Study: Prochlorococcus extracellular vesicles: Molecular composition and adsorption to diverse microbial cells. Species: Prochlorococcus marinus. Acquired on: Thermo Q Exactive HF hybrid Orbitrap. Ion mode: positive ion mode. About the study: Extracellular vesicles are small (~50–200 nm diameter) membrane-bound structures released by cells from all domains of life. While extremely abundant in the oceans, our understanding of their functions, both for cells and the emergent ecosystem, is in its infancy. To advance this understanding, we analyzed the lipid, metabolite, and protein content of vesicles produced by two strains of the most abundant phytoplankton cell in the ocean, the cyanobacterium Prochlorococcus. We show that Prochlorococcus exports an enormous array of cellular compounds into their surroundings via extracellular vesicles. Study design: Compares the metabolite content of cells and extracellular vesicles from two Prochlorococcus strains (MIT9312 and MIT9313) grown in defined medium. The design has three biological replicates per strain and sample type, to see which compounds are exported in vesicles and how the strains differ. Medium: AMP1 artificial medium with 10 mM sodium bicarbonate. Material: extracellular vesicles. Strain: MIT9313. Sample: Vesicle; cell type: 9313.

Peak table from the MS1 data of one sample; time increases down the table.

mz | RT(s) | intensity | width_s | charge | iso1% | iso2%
806.792 | 807 | 4.3e4 | 49 | - | - | -
103.131 | 807 | 4.1e4 | 90 | - | - | -
124.076 | 807 | 4.0e4 | 31 | - | - | -
416.860 | 808 | 5.2e5 | 99 | - | - | -
262.907 | 808 | 9.8e4 | 101 | - | - | -
382.865 | 808 | 4.5e4 | 21 | - | - | -
102.075 | 808 | 3.7e4 | 28 | - | - | -
438.842 | 809 | 3.4e5 | 102 | - | - | -
456.840 | 809 | 3.1e5 | 176 | 1 | 21 | -
358.876 | 809 | 7.9e4 | 50 | - | - | -
338.890 | 809 | 5.7e4 | 208 | - | - | -
189.113 | 809 | 3.6e4 | 12 | - | - | -
172.152 | 810 | 3.8e4 | 46 | - | - | -
570.794 | 810 | 3.8e4 | 6 | - | - | -
341.965 | 810 | 3.6e4 | 39 | - | - | -
163.123 | 814 | 4.9e4 | 26 | - | - | -
498.868 | 814 | 4.1e4 | 87 | - | - | -
210.112 | 814 | 3.7e4 | 33 | - | - | -
214.099 | 814 | 3.6e4 | 21 | - | - | -
164.128 | 815 | 1.2e5 | 33 | - | - | -
536.807 | 816 | 7.1e4 | 96 | - | - | -
361.936 | 816 | 4.5e4 | 93 | - | - | -
313.143 | 816 | 4.1e4 | 25 | - | - | -
114.055 | 816 | 3.8e4 | 16 | - | - | -
635.784 | 816 | 3.8e4 | 24 | - | - | -
612.837 | 816 | 3.7e4 | 12 | - | - | -
695.802 | 816 | 3.7e4 | 22 | - | - | -
336.894 | 817 | 4.0e5 | 110 | - | - | -
240.925 | 817 | 6.4e4 | 206 | - | - | -
306.030 | 817 | 6.3e4 | 63 | - | - | -
163.075 | 817 | 4.6e4 | 180 | - | - | -
140.107 | 817 | 4.2e4 | 10 | - | - | -
522.203 | 818 | 1.3e5 | 25 | 1 | 23 | -
139.061 | 818 | 3.8e4 | 9 | - | - | -
157.134 | 819 | 3.6e4 | 20 | - | - | -
188.093 | 819 | 4.1e4 | 17 | - | - | -
798.693 | 820 | 3.7e4 | 17 | - | - | -
417.888 | 821 | 4.7e4 | 84 | - | - | -
703.872 | 821 | 4.4e4 | 66 | - | - | -
282.973 | 822 | 2.1e5 | 163 | - | - | -
605.895 | 822 | 7.0e4 | 75 | - | - | -
490.891 | 822 | 6.1e4 | 90 | - | - | -
588.868 | 822 | 5.1e4 | 83 | - | - | -
84.058 | 822 | 4.1e4 | 62 | - | - | -
555.818 | 824 | 4.9e4 | 29 | - | - | -
438.379 | 824 | 3.7e4 | 5 | - | - | -
409.941 | 825 | 9.9e4 | 68 | - | - | -
196.961 | 826 | 3.1e5 | 79 | - | - | -
801.848 | 826 | 4.0e4 | 17 | - | - | -
241.003 | 826 | 4.0e4 | 37 | - | - | -
374.915 | 826 | 3.6e4 | 21 | - | - | -
658.751 | 826 | 3.5e4 | 11 | - | - | -
507.918 | 828 | 1.2e5 | 69 | - | - | -
311.964 | 828 | 8.9e4 | 66 | - | - | -
317.965 | 828 | 6.2e4 | 197 | - | - | -
244.191 | 828 | 4.4e4 | 112 | - | - | -
610.837 | 829 | 2.0e5 | 130 | - | - | -
599.800 | 829 | 7.2e4 | 101 | - | - | -
610.184 | 829 | 6.3e4 | 305 | - | - | -
216.085 | 830 | 5.0e4 | 32 | - | - | -
144.081 | 830 | 4.6e4 | 45 | - | - | -
158.096 | 832 | 6.1e4 | 220 | - | - | -
188.958 | 832 | 4.6e4 | 52 | - | - | -
162.981 | 832 | 4.4e4 | 19 | - | - | -
220.169 | 832 | 4.1e4 | 27 | - | - | -
218.930 | 833 | 1.5e5 | 149 | - | - | -
260.958 | 833 | 1.0e5 | 148 | - | - | -
339.345 | 833 | 6.9e4 | 192 | - | - | -
319.989 | 833 | 4.0e4 | 16 | - | - | -
100.040 | 833 | 3.8e4 | 4 | - | - | -
206.077 | 833 | 3.7e4 | 34 | - | - | -
475.937 | 834 | 5.1e4 | 26 | - | - | -
621.784 | 834 | 4.5e4 | 32 | - | - | -
163.123 | 834 | 3.9e4 | 27 | - | - | -
277.199 | 834 | 3.9e4 | 33 | - | - | -
153.139 | 834 | 3.6e4 | 6 | - | - | -
137.071 | 836 | 1.0e5 | 76 | - | - | -
471.889 | 836 | 8.4e4 | 102 | - | - | -
514.860 | 836 | 5.9e4 | 90 | - | - | -
183.143 | 836 | 4.1e4 | 47 | - | - | -
117.102 | 836 | 3.8e4 | 23 | - | - | -
317.908 | 837 | 9.0e4 | 100 | - | - | -
103.131 | 837 | 3.9e4 | 25 | - | - | -
194.104 | 837 | 3.7e4 | 25 | - | - | -
554.817 | 838 | 1.8e5 | 173 | - | - | -
171.124 | 839 | 6.2e4 | 53 | - | - | -
515.838 | 839 | 4.0e4 | 11 | - | - | -
634.783 | 840 | 1.5e5 | 99 | - | - | -
139.061 | 842 | 4.0e4 | 14 | - | - | -
99.069 | 842 | 3.8e4 | 16 | - | - | -
183.124 | 843 | 6.2e4 | 37 | - | - | -
115.060 | 843 | 5.1e4 | 29 | - | - | -
513.863 | 843 | 4.9e4 | 77 | - | - | -
102.075 | 843 | 4.8e4 | 38 | - | - | -
90.055 | 843 | 4.5e4 | 196 | - | - | -
514.837 | 843 | 4.1e4 | 36 | - | - | -
130.065 | 843 | 3.7e4 | 9 | - | - | -
776.709 | 843 | 6.5e4 | 80 | - | - | -
394.353 | 843 | 4.1e4 | 43 | - | - | -
754.728 | 844 | 6.0e4 | 76 | - | - | -
774.724 | 844 | 5.9e4 | 59 | - | - | -
207.017 | 844 | 4.3e4 | 11 | - | - | -
654.778 | 846 | 7.9e4 | 44 | - | - | -
678.739 | 846 | 6.6e4 | 100 | - | - | -
190.050 | 846 | 3.8e4 | 16 | - | - | -
244.024 | 847 | 3.6e5 | 9 | - | - | -
379.905 | 847 | 1.1e5 | 11 | - | - | -
302.971 | 847 | 9.3e4 | 9 | - | - | -
359.921 | 847 | 9.2e4 | 7 | - | - | -
436.853 | 847 | 6.2e4 | 4 | - | - | -
161.993 | 847 | 6.0e4 | 76 | - | - | -
260.002 | 847 | 5.9e4 | 8 | - | - | -
431.891 | 847 | 4.3e4 | 4 | - | - | -
316.897 | 847 | 4.1e4 | 9 | - | - | -
187.098 | 847 | 3.8e4 | 28 | - | - | -
116.011 | 848 | 3.6e5 | 60 | - | - | -
316.952 | 848 | 1.2e5 | 9 | - | - | -
213.988 | 848 | 8.0e4 | 23 | - | - | -
328.982 | 848 | 6.6e4 | 9 | - | - | -
246.021 | 848 | 6.0e4 | 8 | - | - | -
183.965 | 848 | 4.8e4 | 9 | - | - | -
259.948 | 848 | 3.9e4 | 9 | - | - | -
98.985 | 849 | 4.1e5 | 96 | - | - | -
458.837 | 849 | 7.7e4 | 12 | - | - | -
120.966 | 849 | 4.7e4 | 70 | - | - | -
256.928 | 851 | 6.4e4 | 73 | - | - | -
418.886 | 851 | 4.7e4 | 94 | - | - | -
158.129 | 851 | 3.9e4 | 31 | - | - | -
139.050 | 853 | 3.8e4 | 20 | - | - | -
636.782 | 855 | 4.4e4 | 18 | - | - | -
477.913 | 857 | 4.0e4 | 22 | - | - | -
537.830 | 857 | 3.6e4 | 7 | - | - | -
183.143 | 859 | 4.3e4 | 13 | - | - | -
798.692 | 859 | 3.9e4 | 42 | - | - | -
153.066 | 859 | 3.9e4 | 7 | - | - | -
218.943 | 860 | 7.8e4 | 88 | - | - | -
360.937 | 860 | 5.8e4 | 130 | - | - | -
374.915 | 860 | 3.8e4 | 28 | - | - | -
528.839 | 860 | 2.2e5 | 154 | - | - | -
392.914 | 860 | 1.2e5 | 73 | - | - | -
294.938 | 860 | 1.2e5 | 77 | - | - | -
261.954 | 860 | 9.6e4 | 168 | - | - | -
318.904 | 860 | 8.9e4 | 121 | - | - | -
708.815 | 860 | 7.4e4 | 144 | - | - | -
279.983 | 860 | 6.8e4 | 123 | - | - | -
264.041 | 860 | 4.3e4 | 51 | - | - | -
323.967 | 860 | 3.9e4 | 23 | - | - | -
92.037 | 860 | 3.9e4 | 8 | - | - | -
801.848 | 860 | 3.7e4 | 16 | - | - | -
612.837 | 860 | 3.7e4 | 8 | - | - | -
394.353 | 860 | 3.7e4 | 24 | - | - | -
114.055 | 860 | 3.6e4 | 8 | - | - | -
512.861 | 861 | 3.7e5 | 135 | - | - | -
104.082 | 861 | 3.9e4 | 29 | - | - | -
220.170 | 861 | 3.8e4 | 6 | - | - | -
103.131 | 861 | 3.7e4 | 59 | - | - | -
190.050 | 861 | 3.5e4 | 5 | - | - | -
226.022 | 862 | 2.1e5 | 244 | - | - | -
318.994 | 862 | 1.7e5 | 154 | - | - | -
555.818 | 862 | 3.6e4 | 16 | - | - | -
283.974 | 862 | 3.5e4 | 27 | - | - | -
142.122 | 863 | 3.7e4 | 8 | - | - | -
684.256 | 864 | 9.7e4 | 12 | - | - | -
275.934 | 865 | 2.3e5 | 210 | - | - | -
277.967 | 865 | 1.5e5 | 156 | - | - | -
176.071 | 865 | 4.7e4 | 111 | - | - | -
332.933 | 865 | 4.2e4 | 32 | - | - | -
332.884 | 866 | 1.1e5 | 135 | - | - | -
626.816 | 866 | 8.3e4 | 160 | - | - | -
319.989 | 866 | 3.8e4 | 17 | - | - | -
806.791 | 867 | 5.6e4 | 27 | - | - | -
447.347 | 867 | 3.5e4 | 11 | - | - | -
142.119 | 868 | 8.2e4 | 84 | - | - | -
375.944 | 869 | 1.1e5 | 134 | - | - | -
438.379 | 869 | 4.0e4 | 44 | - | - | -
576.786 | 869 | 3.8e4 | 6 | - | - | -
246.037 | 870 | 8.9e4 | 231 | - | - | -
117.102 | 870 | 4.6e4 | 41 | - | - | -
129.070 | 873 | 3.8e4 | 33 | - | - | -
144.081 | 874 | 4.7e4 | 37 | - | - | -
158.027 | 875 | 4.2e4 | 19 | - | - | -
186.124 | 875 | 3.9e4 | 22 | - | - | -
208.133 | 875 | 3.7e4 | 10 | - | - | -
221.128 | 876 | 6.6e4 | 34 | - | - | -
133.076 | 876 | 4.4e4 | 168 | - | - | -
189.113 | 877 | 4.6e4 | 132 | - | - | -
177.077 | 877 | 3.8e4 | 10 | - | - | -
775.729 | 877 | 3.7e4 | 18 | - | - | -
170.140 | 877 | 9.0e4 | 62 | - | - | -
190.957 | 877 | 4.0e4 | 75 | - | - | -
96.081 | 878 | 4.9e4 | 545 | - | - | -
576.787 | 879 | 4.2e4 | 10 | - | - | -
216.085 | 880 | 6.0e4 | 41 | - | - | -
150.112 | 880 | 4.2e4 | 14 | - | - | -
513.844 | 880 | 4.0e4 | 14 | - | - | -
140.107 | 880 | 3.9e4 | 10 | - | - | -
164.093 | 881 | 7.6e4 | 166 | - | - | -
210.058 | 881 | 6.3e4 | 199 | - | - | -
113.046 | 882 | 3.9e4 | 123 | - | - | -
228.207 | 882 | 3.7e4 | 10 | - | - | -
171.149 | 884 | 3.4e5 | 697 | 1 | 11 | -
381.913 | 884 | 1.1e5 | 233 | - | - | -
198.185 | 884 | 7.7e4 | 132 | - | - | -
126.077 | 884 | 6.6e4 | 159 | - | - | -
212.164 | 884 | 5.1e4 | 305 | - | - | -
318.112 | 884 | 4.1e4 | 13 | - | - | -
495.855 | 885 | 4.9e4 | 9 | - | - | -
396.861 | 885 | 4.0e4 | 9 | - | - | -
452.395 | 885 | 3.7e4 | 26 | - | - | -
210.112 | 885 | 3.7e4 | 12 | - | - | -
513.863 | 886 | 4.2e4 | 46 | - | - | -
126.091 | 887 | 3.8e4 | 22 | - | - | -
148.108 | 888 | 8.5e4 | 29 | - | - | -
239.149 | 888 | 3.8e4 | 14 | - | - | -
145.108 | 889 | 6.6e4 | 31 | - | - | -
249.185 | 889 | 3.6e4 | 20 | - | - | -
527.995 | 890 | 4.6e4 | 95 | - | - | -
190.050 | 890 | 4.3e4 | 28 | - | - | -
139.050 | 890 | 3.8e4 | 24 | - | - | -
84.045 | 891 | 4.1e4 | 48 | - | - | -
84.058 | 891 | 4.0e4 | 43 | - | - | -
555.818 | 891 | 3.9e4 | 22 | - | - | -
528.353 | 891 | 3.7e4 | 10 | - | - | -
151.087 | 892 | 6.8e4 | 221 | - | - | -
776.712 | 892 | 4.7e4 | 30 | - | - | -
163.075 | 892 | 4.4e4 | 73 | - | - | -
208.133 | 892 | 4.0e4 | 23 | - | - | -
192.138 | 892 | 3.7e4 | 35 | - | - | -
213.160 | 893 | 4.4e4 | 20 | - | - | -
184.037 | 893 | 3.9e4 | 10 | - | - | -
324.963 | 893 | 3.9e4 | 9 | - | - | -
119.090 | 895 | 3.7e5 | 759 | - | - | -
187.126 | 895 | 4.2e4 | 50 | - | - | -
129.070 | 895 | 4.0e4 | 35 | - | - | -
195.088 | 895 | 3.6e4 | 28 | - | - | -
88.087 | 895 | 3.6e4 | 21 | - | - | -
207.017 | 895 | 3.6e4 | 5 | - | - | -
122.097 | 896 | 4.7e4 | 336 | - | - | -
130.123 | 896 | 4.1e4 | 12 | - | - | -
157.108 | 896 | 3.8e4 | 37 | - | - | -
89.035 | 896 | 3.7e4 | 49 | - | - | -
104.082 | 896 | 3.6e4 | 19 | - | - | -
140.107 | 896 | 3.6e4 | 8 | - | - | -
225.196 | 898 | 4.6e4 | 92 | - | - | -
180.113 | 898 | 3.6e4 | 22 | - | - | -
163.123 | 898 | 4.1e4 | 55 | - | - | -
684.202 | 898 | 3.8e4 | 10 | - | - | -
392.287 | 899 | 4.2e4 | 31 | - | - | -
507.918 | 900 | 4.3e4 | 14 | - | - | -
104.107 | 900 | 4.1e4 | 18 | - | - | -
332.933 | 900 | 4.1e4 | 11 | - | - | -
155.129 | 900 | 3.8e4 | 11 | - | - | -
184.037 | 901 | 3.7e4 | 5 | - | - | -
474.824 | 902 | 4.2e4 | 40 | - | - | -
188.958 | 902 | 3.9e4 | 113 | - | - | -
183.073 | 902 | 3.8e4 | 7 | - | - | -
513.844 | 902 | 3.6e4 | 40 | - | - | -
163.075 | 903 | 4.5e4 | 59 | - | - | -
114.055 | 904 | 4.2e4 | 45 | - | - | -
262.044 | 905 | 2.2e5 | 226 | - | - | -
259.255 | 905 | 4.6e4 | 105 | - | - | -
711.781 | 905 | 4.2e4 | 15 | - | - | -
394.352 | 905 | 3.7e4 | 37 | - | - | -
190.957 | 906 | 4.1e4 | 13 | - | - | -
866.710 | 906 | 4.1e4 | 9 | - | - | -
242.000 | 909 | 6.2e4 | 240 | - | - | -
115.060 | 910 | 6.7e4 | 29 | - | - | -
324.963 | 910 | 3.8e4 | 25 | - | - | -
113.060 | 911 | 4.5e4 | 183 | - | - | -
184.996 | 911 | 4.5e4 | 48 | - | - | -
264.041 | 911 | 4.0e4 | 20 | - | - | -
437.909 | 911 | 3.6e4 | 14 | - | - | -
313.996 | 912 | 5.2e4 | 122 | - | - | -
828.765 | 913 | 6.6e4 | 121 | - | - | -
475.937 | 913 | 6.4e4 | 130 | - | - | -
162.103 | 913 | 4.2e4 | 58 | - | - | -
244.997 | 913 | 3.7e4 | 12 | - | - | -
126.041 | 913 | 3.7e4 | 10 | - | - | -
153.113 | 913 | 4.6e4 | 6 | - | - | -
423.929 | 913 | 4.5e4 | 90 | - | - | -
494.859 | 913 | 3.8e4 | 19 | - | - | -
437.868 | 914 | 1.1e5 | 153 | - | - | -
194.104 | 914 | 4.4e4 | 62 | - | - | -
480.880 | 914 | 4.3e4 | 158 | - | - | -
806.791 | 914 | 3.7e4 | 21 | - | - | -
473.957 | 914 | 3.6e4 | 13 | - | - | -
447.347 | 915 | 4.1e4 | 18 | - | - | -
421.931 | 916 | 2.2e5 | 250 | - | - | -
150.051 | 916 | 3.7e4 | 8 | - | - | -
697.801 | 916 | 3.6e4 | 8 | - | - | -
415.211 | 916 | 3.6e4 | 31 | - | - | -
632.819 | 917 | 8.0e4 | 214 | - | - | -
599.824 | 918 | 3.9e4 | 15 | - | - | -
222.012 | 919 | 4.2e4 | 63 | - | - | -
181.051 | 919 | 3.9e4 | 32 | - | - | -
161.980 | 920 | 3.2e5 | 234 | - | - | -
670.764 | 921 | 4.0e4 | 49 | - | - | -
264.041 | 921 | 3.9e4 | 63 | - | - | -
576.786 | 922 | 6.1e4 | 41 | - | - | -
507.918 | 922 | 3.9e4 | 10 | - | - | -
218.943 | 922 | 3.8e4 | 12 | - | - | -
206.007 | 923 | 7.2e4 | 223 | - | - | -
272.970 | 923 | 3.6e4 | 38 | - | - | -
452.843 | 924 | 1.2e5 | 163 | - | - | -
222.018 | 925 | 1.1e5 | 227 | - | - | -
99.069 | 925 | 3.7e4 | 56 | - | - | -
244.191 | 926 | 4.1e4 | 71 | - | - | -
163.978 | 927 | 6.1e4 | 230 | - | - | -
144.081 | 927 | 4.2e4 | 22 | - | - | -
162.103 | 928 | 4.9e4 | 78 | - | - | -
179.991 | 928 | 3.8e4 | 32 | - | - | -
124.076 | 929 | 4.8e4 | 189 | - | - | -
272.295 | 929 | 4.6e4 | 46 | - | - | -
698.746 | 929 | 4.5e4 | 24 | - | - | -
208.133 | 929 | 4.2e4 | 54 | - | - | -
379.904 | 930 | 4.9e4 | 159 | - | - | -
216.085 | 930 | 4.7e4 | 38 | - | - | -
176.071 | 930 | 3.9e4 | 43 | - | - | -
519.836 | 932 | 5.3e4 | 175 | - | - | -
220.033 | 932 | 4.5e4 | 222 | - | - | -
261.014 | 933 | 8.0e4 | 233 | - | - | -
142.119 | 933 | 6.8e4 | 70 | - | - | -
144.982 | 934 | 5.0e5 | 274 | - | - | -
222.012 | 934 | 5.6e4 | 100 | - | - | -
188.093 | 934 | 4.5e4 | 73 | - | - | -
190.050 | 934 | 4.2e4 | 9 | - | - | -
478.822 | 935 | 5.4e4 | 164 | - | - | -
177.077 | 935 | 3.7e4 | 19 | - | - | -
866.709 | 935 | 3.7e4 | 17 | - | - | -
146.980 | 936 | 2.4e5 | 262 | - | - | -
225.196 | 936 | 4.4e4 | 69 | - | - | -
355.934 | 938 | 5.0e4 | 23 | - | - | -
313.143 | 938 | 4.3e4 | 41 | - | - | -
210.112 | 938 | 3.9e4 | 19 | - | - | -
494.859 | 938 | 3.7e4 | 11 | - | - | -
207.073 | 938 | 3.6e4 | 19 | - | - | -
142.123 | 939 | 4.3e4 | 37 | - | - | -
117.070 | 939 | 4.3e4 | 61 | - | - | -
192.138 | 939 | 3.9e4 | 56 | - | - | -
474.823 | 939 | 3.9e4 | 9 | - | - | -
169.108 | 940 | 5.3e4 | 104 | - | - | -
113.108 | 941 | 1.1e5 | 27 | - | - | -
152.118 | 941 | 9.5e4 | 16 | - | - | -
99.069 | 941 | 4.6e4 | 14 | - | - | -
117.102 | 941 | 4.3e4 | 31 | - | - | -
126.091 | 941 | 3.6e4 | 8 | - | - | -
323.967 | 943 | 4.3e4 | 100 | - | - | -
114.055 | 943 | 4.0e4 | 26 | - | - | -
249.185 | 943 | 3.7e4 | 21 | - | - | -
223.015 | 944 | 1.4e5 | 226 | - | - | -
144.113 | 944 | 5.3e4 | 54 | - | - | -
86.084 | 944 | 3.8e4 | 7 | - | - | -
698.745 | 944 | 4.5e4 | 5 | - | - | -
205.011 | 945 | 1.2e5 | 233 | - | - | -
234.077 | 945 | 4.0e4 | 23 | - | - | -
576.786 | 946 | 5.3e4 | 59 | - | - | -
120.091 | 947 | 3.9e4 | 10 | - | - | -
139.050 | 948 | 4.0e4 | 16 | - | - | -
684.203 | 948 | 3.7e4 | 32 | - | - | -
394.353 | 949 | 4.2e4 | 12 | - | - | -
190.050 | 949 | 3.8e4 | 19 | - | - | -
282.030 | 949 | 3.8e4 | 18 | - | - | -
98.097 | 949 | 3.7e4 | 4 | - | - | -
139.098 | 950 | 3.1e5 | 58 | - | - | -
195.088 | 950 | 4.7e4 | 38 | - | - | -
84.058 | 950 | 3.8e4 | 12 | - | - | -
730.792 | 951 | 7.3e4 | 124 | - | - | -
165.077 | 951 | 5.9e4 | 150 | - | - | -
187.098 | 951 | 4.0e4 | 80 | - | - | -
170.129 | 951 | 3.8e4 | 7 | - | - | -
118.061 | 951 | 3.6e4 | 7 | - | - | -
324.963 | 953 | 4.3e4 | 48 | - | - | -
458.849 | 954 | 1.8e5 | 165 | - | - | -
115.123 | 954 | 4.3e4 | 84 | - | - | -
89.035 | 954 | 4.0e4 | 37 | - | - | -
437.909 | 954 | 3.6e4 | 24 | - | - | -
535.831 | 955 | 1.9e5 | 223 | - | - | -
753.755 | 955 | 7.0e4 | 117 | - | - | -
205.108 | 955 | 4.3e4 | 51 | - | - | -
474.824 | 955 | 4.2e4 | 57 | - | - | -
874.701 | 955 | 4.1e4 | 11 | - | - | -
236.995 | 956 | 8.6e4 | 233 | - | - | -
866.710 | 956 | 4.8e4 | 60 | - | - | -
107.061 | 956 | 4.2e4 | 256 | - | - | -
244.001 | 956 | 4.1e4 | 33 | - | - | -
163.123 | 956 | 4.0e4 | 79 | - | - | -
100.025 | 957 | 3.6e4 | 16 | - | - | -
550.806 | 958 | 1.6e5 | 168 | - | - | -
272.970 | 958 | 4.3e4 | 26 | - | - | -
181.014 | 959 | 5.8e4 | 25 | - | - | -
271.283 | 959 | 3.8e4 | 17 | - | - | -
177.077 | 960 | 3.7e4 | 19 | - | - | -
87.092 | 961 | 4.0e5 | 74 | - | - | -
245.186 | 961 | 4.7e4 | 110 | - | - | -
479.878 | 962 | 2.4e5 | 232 | - | - | -
478.881 | 962 | 2.4e5 | 226 | - | - | -
177.958 | 962 | 6.5e4 | 242 | - | - | -
494.859 | 962 | 4.7e4 | 18 | - | - | -
336.326 | 962 | 3.6e4 | 12 | - | - | -
438.864 | 963 | 1.0e5 | 160 | - | - | -
